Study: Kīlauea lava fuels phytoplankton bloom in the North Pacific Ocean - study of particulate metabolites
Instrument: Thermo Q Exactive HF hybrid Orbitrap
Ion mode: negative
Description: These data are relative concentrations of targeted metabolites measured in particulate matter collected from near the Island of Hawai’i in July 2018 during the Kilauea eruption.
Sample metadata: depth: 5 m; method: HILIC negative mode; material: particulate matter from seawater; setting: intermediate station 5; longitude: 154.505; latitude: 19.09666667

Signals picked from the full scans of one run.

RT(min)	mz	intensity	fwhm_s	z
0.08	115.003	3.3e5	5	-
0.08	117.018	3.3e5	17	-
0.08	114.019	3.2e5	5	-
0.08	100.039	2.9e5	6	-
0.08	101.023	2.7e5	8	-
0.08	94.029	2.2e5	7	-
0.08	165.019	2.2e5	10	-
0.08	115.039	2.1e5	6	-
0.08	100.003	1.9e5	7	-
0.08	110.024	1.6e5	7	-
0.08	98.955	1.6e5	13	-
0.08	96.911	1.3e5	5	-
0.08	112.003	1.1e5	5	-
0.08	122.024	1.0e5	6	-
0.08	164.082	9.7e4	4	-
0.08	112.039	8.7e4	7	-
0.08	229.073	6.9e4	7	-
0.08	149.060	4.7e4	5	-
0.14	178.844	1.8e5	9	-
0.14	196.885	1.4e5	8	-
0.14	198.023	1.2e5	10	-
0.14	112.985	8.1e4	8	-
0.15	394.757	3.2e5	4	-
0.15	314.785	2.2e5	6	-
0.15	180.842	1.9e5	9	-
0.15	299.777	1.3e5	7	-
0.15	137.023	1.1e5	8	-
0.15	224.038	6.7e4	10	-
0.17	292.837	3.4e5	5	-
0.17	372.809	2.4e5	5	-
0.17	328.017	2.0e5	10	-
0.17	89.023	1.5e5	22	-
0.19	112.998	3.2e5	31	-
0.19	228.070	3.0e5	37	-
0.19	60.967	1.1e5	12	-
0.19	172.007	1.0e5	16	-
0.19	280.265	1.0e5	6	-
0.19	138.910	7.9e4	13	-
0.22	273.883	1.3e5	17	-
0.25	192.911	2.5e5	25	-
0.25	244.020	1.2e5	15	-
0.25	176.895	1.2e5	14	-
0.27	60.870	3.0e5	12	-
0.27	169.833	2.2e5	28	-
0.27	196.903	1.8e5	10	-
0.27	167.836	1.8e5	23	-
0.27	227.058	1.0e5	19	-
0.27	274.881	1.0e5	8	-
0.27	281.249	8.2e4	17	-
0.29	60.957	1.8e5	18	-
0.29	227.813	1.3e5	12	-
0.29	240.871	1.2e5	50	-
0.29	117.091	6.6e4	13	-
0.30	308.048	7.6e4	16	-
0.30	88.003	6.2e4	6	-
0.32	336.328	2.2e5	71	-
0.32	206.047	7.0e4	22	-
0.33	234.872	8.8e4	17	-
0.33	196.910	6.5e4	14	-
0.35	224.039	6.5e4	12	-
0.37	103.039	1.9e5	119	-
0.37	82.953	6.5e4	6	-
0.40	238.870	9.4e4	15	-
0.43	61.011	9.6e4	17	-
0.47	212.872	1.7e5	8	-
0.47	171.831	1.3e5	24	-
0.47	256.086	1.0e5	10	-
0.47	280.265	9.6e4	13	-
0.48	205.159	3.6e5	250	-
0.48	92.049	2.6e5	30	-
0.48	60.947	2.0e5	32	-
0.48	61.017	2.0e5	11	-
0.48	61.036	1.9e5	14	-
0.48	60.967	1.7e5	6	-
0.48	60.974	1.3e5	22	-
0.48	283.629	1.1e5	25	-
0.48	63.961	8.7e4	7	-
0.48	148.112	8.1e4	38	-
0.50	61.027	1.8e5	29	-
0.50	227.805	1.6e5	11	-
0.50	107.035	1.6e5	16	-
0.50	109.040	1.4e5	8	-
0.50	134.864	1.3e5	29	-
0.51	283.638	1.3e5	62	-
0.53	82.040	1.2e5	6	-
0.53	560.876	1.1e5	17	-
0.55	137.026	7.0e4	15	-
0.56	377.143	9.9e4	19	-
0.56	233.154	8.8e4	13	-
0.58	348.870	8.4e4	11	-
0.58	129.091	6.3e4	11	-
0.59	117.091	8.8e4	46	-
0.63	132.867	1.8e5	34	-
0.63	138.019	1.2e5	12	-
0.64	115.003	6.5e4	10	-
0.64	129.055	6.0e4	7	-
0.66	61.005	9.5e4	11	-
0.66	238.870	8.9e4	11	-
0.66	325.185	7.7e4	7	-
0.67	196.904	1.2e5	9	-
0.67	280.265	1.1e5	46	-
0.70	214.080	3.4e5	121	-
0.70	61.027	1.7e5	27	-
0.70	246.058	1.0e5	97	-
0.70	227.057	8.2e4	9	-
0.72	60.957	1.5e5	9	-
0.72	206.163	7.5e4	24	-
0.74	64.000	1.1e5	19	-
0.75	61.115	3.2e5	8	-
0.75	60.980	1.2e5	10	-
0.77	311.169	9.0e4	10	-
0.78	196.065	9.5e4	16	-
0.80	60.948	1.9e5	16	-
0.80	111.019	1.5e5	61	-
0.80	60.974	1.2e5	9	-
0.82	256.086	8.3e4	13	-
0.82	238.109	7.6e4	10	-
0.82	238.870	6.7e4	11	-
0.82	325.185	6.2e4	8	-
0.83	227.794	1.3e5	18	-
0.83	102.055	1.2e5	34	-
0.83	135.894	5.2e4	7	-
0.85	212.937	8.3e4	13	-
0.86	208.934	2.8e5	99	-
0.86	82.953	1.0e5	63	-
0.89	227.201	1.5e5	53	-
0.89	281.249	6.8e4	8	-
0.91	164.035	1.2e5	70	-
0.91	125.899	1.1e5	25	-
0.91	79.956	6.6e4	17	-
0.92	235.954	1.3e5	73	-
0.92	265.148	1.1e5	53	-
0.92	237.871	8.3e4	12	-
0.94	61.017	1.3e5	12	-
0.94	348.870	1.1e5	17	-
0.96	213.074	3.3e5	11	-
0.96	109.040	1.2e5	25	-
0.96	61.009	1.1e5	25	-
0.96	176.895	6.1e4	14	-
0.99	212.872	7.5e4	11	-
1.00	194.940	9.7e4	55	-
1.00	211.282	6.8e4	17	-
1.02	377.143	1.5e5	46	-
1.04	61.027	1.9e5	42	-
1.04	227.058	6.3e4	13	-
1.05	239.113	5.4e4	8	-
1.08	473.283	1.2e5	75	-
1.08	286.912	1.0e5	66	-
1.08	87.008	9.1e4	22	-
1.08	152.035	7.4e4	13	-
1.10	60.973	9.0e4	9	-
1.10	137.027	7.9e4	41	-
1.13	206.046	8.8e4	30	-
1.15	167.057	3.0e5	497	-
1.15	227.787	1.4e5	17	-
1.15	310.902	9.3e4	37	-
1.16	61.009	1.2e5	34	-
1.16	235.121	1.2e5	57	-
1.16	212.937	9.7e4	23	-
1.19	174.954	1.1e5	16	-
1.19	222.970	5.9e4	21	-
1.21	281.249	7.0e4	11	-
1.22	84.008	8.9e4	25	-
1.24	61.036	1.9e5	23	-
1.26	292.892	1.4e5	84	-
1.27	214.081	2.3e5	8	-
1.27	348.870	8.7e4	19	-
1.27	101.023	5.2e4	13	-
1.29	106.040	3.1e5	5	-
1.29	134.864	7.9e4	22	-
1.29	109.040	7.4e4	13	-
1.29	86.024	5.1e4	9	-
1.30	72.992	8.8e4	16	-
1.33	256.086	1.1e5	29	-
1.33	60.974	8.0e4	7	-
1.33	237.872	5.3e4	7	-
1.37	61.017	1.5e5	16	-
1.37	411.090	1.0e5	28	-
1.37	206.047	8.4e4	9	-
1.37	115.039	6.3e4	12	-
1.37	273.883	5.2e4	7	-
1.37	328.016	4.9e4	7	-
1.38	356.009	1.5e5	5	-
1.38	60.967	1.4e5	13	-
1.38	227.782	1.4e5	37	-
1.40	61.115	2.9e5	9	-
1.40	129.091	6.9e4	19	-
1.43	60.974	9.5e4	20	-
1.44	401.028	1.2e5	4	-
1.44	192.046	1.1e5	4	-
1.46	317.140	1.4e5	6	-
1.46	60.974	8.8e4	21	-
1.46	61.010	8.2e4	9	-
1.46	212.937	6.9e4	7	-
1.48	399.031	3.4e5	5	-
1.48	366.036	9.8e4	48	-
1.48	311.169	8.6e4	23	-
1.48	152.034	7.2e4	13	-
1.49	257.043	3.4e5	4	-
1.49	279.127	3.3e5	5	-
1.49	325.185	9.6e4	12	-
1.51	325.148	1.7e5	4	-
1.51	311.133	9.9e4	6	-
1.51	222.970	5.7e4	10	-
1.51	115.039	5.2e4	13	-
1.53	363.019	1.6e5	6	-
1.53	238.109	7.1e4	8	-
1.53	281.249	6.7e4	10	-
1.54	276.995	3.5e5	4	-
1.54	168.989	1.8e5	4	-
1.54	61.027	1.6e5	7	-
1.54	278.992	1.2e5	4	-
1.54	250.145	8.1e4	7	-
1.56	239.129	2.5e5	6	-
1.56	277.145	2.2e5	7	-
1.56	279.161	1.4e5	4	-
1.56	171.830	7.3e4	5	-
1.57	236.096	2.3e5	4	-
1.57	60.947	2.0e5	11	-
1.57	400.852	1.9e5	5	-
1.59	141.000	1.8e5	10	-
1.59	61.036	1.3e5	11	-
1.59	205.050	1.0e5	6	-
1.59	233.155	9.5e4	10	-
1.59	267.197	9.2e4	5	-
1.59	165.019	6.5e4	11	-
1.60	297.147	1.4e5	4	-
1.60	229.144	1.1e5	7	-
1.60	221.154	9.6e4	7	-
1.60	295.122	6.4e4	6	-
1.62	211.134	1.3e5	9	-
1.62	249.150	1.2e5	8	-
1.62	347.200	1.2e5	4	-
1.62	117.018	8.8e4	8	-
1.64	331.192	1.3e5	8	-
1.64	280.265	1.1e5	45	-
1.64	265.148	8.8e4	31	-
1.64	212.872	8.2e4	49	-
1.65	60.870	3.5e5	8	-
1.65	185.154	2.5e5	6	-
1.65	401.088	1.8e5	6	-
1.65	247.134	1.7e5	7	-
1.65	107.035	1.1e5	11	-
1.65	349.203	7.1e4	10	-
1.67	214.081	3.1e5	18	-
1.67	187.133	1.3e5	6	-
1.67	323.187	6.4e4	9	-
1.69	141.001	1.9e5	29	-
1.69	148.952	1.8e5	4	-
1.69	209.154	1.6e5	9	-
1.69	311.187	1.0e5	5	-
1.70	253.145	2.7e5	6	-
1.70	285.208	1.8e5	11	-
1.70	283.192	1.1e5	8	-
1.72	209.095	2.2e5	6	-
1.73	169.086	1.2e5	19	-
1.73	213.150	1.0e5	10	-
1.73	155.107	1.0e5	12	-
1.73	327.218	7.3e4	8	-
1.73	325.202	6.9e4	8	-
1.73	321.171	6.9e4	13	-
1.75	173.118	3.2e5	7	-
1.75	61.008	8.7e4	9	-
1.77	174.954	9.3e4	19	-
1.77	165.040	7.0e4	6	-
1.77	221.082	5.4e4	7	-
1.78	275.941	1.3e5	6	-
1.78	310.903	1.0e5	7	-
1.78	87.008	8.8e4	27	-
1.80	329.234	1.9e5	8	-
1.80	60.947	1.6e5	11	-
1.80	227.776	1.3e5	23	-
1.80	134.864	1.2e5	22	-
1.80	199.134	1.0e5	9	-
1.80	325.185	9.8e4	7	-
1.80	348.870	9.3e4	47	-
1.80	60.979	9.1e4	14	-
1.81	305.082	1.4e5	9	-
1.81	89.042	1.3e5	7	-
1.81	197.118	1.2e5	7	-
1.81	473.284	9.6e4	31	-
1.81	207.103	9.3e4	4	-
1.81	194.940	7.9e4	38	-
1.81	240.871	6.6e4	19	-
1.81	212.018	6.3e4	10	-
1.81	164.035	6.2e4	12	-
1.83	479.791	2.1e5	6	-
1.83	153.091	8.7e4	9	-
1.85	60.957	2.0e5	65	-
1.85	170.118	1.1e5	6	-
1.86	213.023	2.4e5	6	-
1.86	61.017	2.0e5	9	-
1.86	61.036	1.5e5	10	-
1.86	223.098	9.7e4	7	-
1.86	61.005	8.4e4	8	-
1.86	211.097	6.9e4	11	-
1.86	206.046	6.0e4	10	-
1.88	113.060	1.9e5	4	-
1.88	215.165	1.7e5	7	-
1.88	394.946	1.2e5	5	-
1.88	60.973	9.4e4	8	-
1.89	249.104	1.2e5	6	-
1.89	337.167	7.0e4	11	-
1.91	61.002	3.2e5	8	-
1.91	125.096	1.3e5	5	-
1.91	151.039	6.9e4	10	-
1.92	369.214	1.3e5	7	-
1.92	185.118	1.1e5	11	-
1.92	111.044	1.1e5	10	-
1.94	183.102	1.8e5	11	-
1.94	178.840	1.4e5	7	-
1.94	165.019	9.7e4	12	-
1.94	163.076	9.0e4	10	-
1.96	158.911	3.4e5	7	-
1.96	222.791	2.4e5	5	-
1.96	178.843	2.2e5	4	-
1.96	180.840	2.1e5	5	-
1.96	224.790	1.5e5	6	-
1.96	168.102	1.2e5	5	-
1.96	137.026	7.3e4	38	-
1.97	325.186	1.3e5	11	-
1.97	220.793	1.2e5	5	-
1.97	152.035	5.4e4	10	-
1.99	201.149	1.3e5	8	-
1.99	61.009	1.1e5	20	-
1.99	243.172	6.5e4	7	-
2.02	61.115	3.4e5	8	-
2.02	112.985	1.3e5	8	-
2.02	237.114	1.1e5	5	-
2.02	135.044	9.1e4	17	-
2.04	213.964	2.8e5	5	-
2.05	145.086	2.2e5	6	-
2.07	129.055	2.0e5	12	-
2.07	60.957	1.7e5	9	-
2.08	60.967	1.2e5	16	-
2.08	174.954	1.0e5	17	-
2.08	311.169	9.6e4	29	-
2.08	151.039	7.0e4	6	-
2.08	134.864	7.0e4	8	-
2.10	125.023	1.8e5	6	-
2.10	124.990	7.8e4	7	-
2.10	310.902	7.5e4	11	-
2.10	196.903	6.5e4	12	-
2.10	157.012	5.7e4	20	-
2.13	229.155	8.3e4	10	-
2.15	61.002	2.6e5	9	-
2.15	171.831	4.7e4	9	-
2.16	154.087	2.2e5	12	-
2.16	187.133	1.7e5	6	-
2.16	473.283	1.1e5	13	-
2.16	82.953	6.9e4	17	-
2.16	281.249	6.8e4	14	-
2.16	227.057	6.7e4	9	-
2.18	137.023	2.1e5	6	-
2.19	138.019	1.6e5	11	-
2.19	60.975	1.3e5	9	-
2.21	60.947	2.0e5	24	-
2.21	187.097	1.2e5	12	-
2.21	61.010	1.2e5	42	-
2.21	149.060	9.7e4	10	-
2.21	238.109	9.2e4	11	-
2.21	72.992	9.0e4	51	-
2.21	107.049	6.1e4	13	-
2.22	170.082	1.1e5	6	-
2.22	411.090	1.0e5	39	-
2.24	171.011	2.6e5	6	-
2.24	360.240	1.6e5	6	-
2.24	183.102	8.6e4	11	-
2.24	338.910	7.8e4	5	-
2.24	222.970	6.6e4	6	-
2.26	181.991	2.9e5	6	-
2.26	227.777	1.2e5	25	-
2.26	366.036	7.0e4	11	-
2.26	133.065	6.3e4	10	-
2.27	225.161	1.9e5	6	-
2.27	184.991	1.6e5	5	-
2.29	157.086	2.8e5	6	-
2.29	155.071	1.2e5	5	-
2.29	169.086	1.1e5	6	-
2.29	239.092	1.0e5	10	-
2.29	141.055	9.6e4	7	-
2.29	243.124	8.2e4	6	-
2.30	529.057	2.5e5	4	-
2.30	533.052	1.9e5	4	-
2.30	447.109	1.8e5	6	-
2.30	127.039	1.8e5	5	-
2.30	185.081	1.4e5	6	-
2.30	151.039	1.4e5	9	-
2.30	115.039	1.3e5	10	-
2.30	143.070	1.3e5	8	-
2.30	199.097	1.1e5	16	-
2.30	241.108	1.1e5	8	-
2.30	171.066	1.1e5	6	-
2.30	111.044	9.5e4	10	-
2.32	61.027	1.6e5	25	-
2.32	265.158	1.5e5	4	-
2.32	204.124	1.3e5	4	-
2.32	140.071	7.3e4	4	-
2.33	90.970	2.0e5	30	-
2.33	240.871	1.2e5	8	-
